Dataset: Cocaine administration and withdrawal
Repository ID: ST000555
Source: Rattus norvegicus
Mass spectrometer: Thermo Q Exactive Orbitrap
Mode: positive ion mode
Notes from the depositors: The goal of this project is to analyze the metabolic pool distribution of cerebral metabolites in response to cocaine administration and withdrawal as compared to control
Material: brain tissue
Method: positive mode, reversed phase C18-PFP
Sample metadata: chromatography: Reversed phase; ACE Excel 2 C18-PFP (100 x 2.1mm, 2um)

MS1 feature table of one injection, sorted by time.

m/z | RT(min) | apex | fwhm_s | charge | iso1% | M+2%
869.9 | 2.20 | 6.1e4 | 2 | - | - | -
264.8 | 2.20 | 5.5e4 | 2 | - | - | -
266.0 | 2.20 | 4.8e4 | 2 | - | - | -
82.9 | 2.20 | 4.6e4 | 3 | - | - | -
707.5 | 2.20 | 3.5e4 | 3 | 1 | 37 | -
666.1 | 2.20 | 2.7e4 | 2 | - | - | -
918.5 | 2.20 | 2.6e4 | 2 | - | - | -
223.1 | 2.20 | 1.2e5 | 2 | - | - | -
817.6 | 2.20 | 1.0e5 | 2 | - | - | -
707.1 | 2.20 | 9.1e4 | 3 | 1 | 15 | -
426.9 | 2.20 | 6.2e4 | 2 | 1 | 20 | -
372.7 | 2.20 | 3.3e4 | 4 | - | - | -
818.3 | 2.20 | 2.9e4 | 2 | - | - | -
715.4 | 2.20 | 2.7e4 | 1 | - | - | -
281.1 | 2.21 | 8.1e4 | 2 | - | - | -
117.1 | 2.21 | 7.7e4 | 2 | - | - | -
134.2 | 2.21 | 3.4e4 | 2 | - | - | -
164.1 | 2.22 | 6.0e4 | 2 | - | - | -
147.1 | 2.22 | 5.3e4 | 3 | - | - | -
261.2 | 2.22 | 4.4e4 | 2 | - | - | -
239.2 | 2.22 | 3.6e4 | 2 | - | - | -
456.5 | 2.23 | 5.1e4 | 2 | - | - | -
457.4 | 2.24 | 3.1e4 | 2 | 1 | 39 | -
768.6 | 2.24 | 2.8e4 | 2 | - | - | -
646.1 | 2.24 | 8.7e4 | 2 | - | - | -
295.1 | 2.25 | 6.1e4 | 2 | - | - | -
494.8 | 2.25 | 4.5e4 | 3 | - | - | -
442.1 | 2.25 | 4.4e4 | 2 | - | - | -
368.4 | 2.26 | 6.0e4 | 2 | - | - | -
697.8 | 2.26 | 4.2e4 | 2 | - | - | -
337.2 | 2.26 | 2.8e4 | 4 | - | - | -
696.4 | 2.26 | 9.1e4 | 3 | - | - | -
621.0 | 2.26 | 2.8e4 | 2 | - | - | -
482.4 | 2.26 | 2.8e4 | 2 | - | - | -
301.3 | 2.27 | 9.9e4 | 2 | 1 | 29 | -
442.5 | 2.27 | 4.4e4 | 2 | - | - | -
367.9 | 2.28 | 1.2e5 | 2 | 1 | 7 | 6
229.2 | 2.28 | 6.2e4 | 3 | - | - | -
402.0 | 2.28 | 3.0e4 | 2 | - | - | -
650.5 | 2.28 | 2.7e4 | 2 | - | - | -
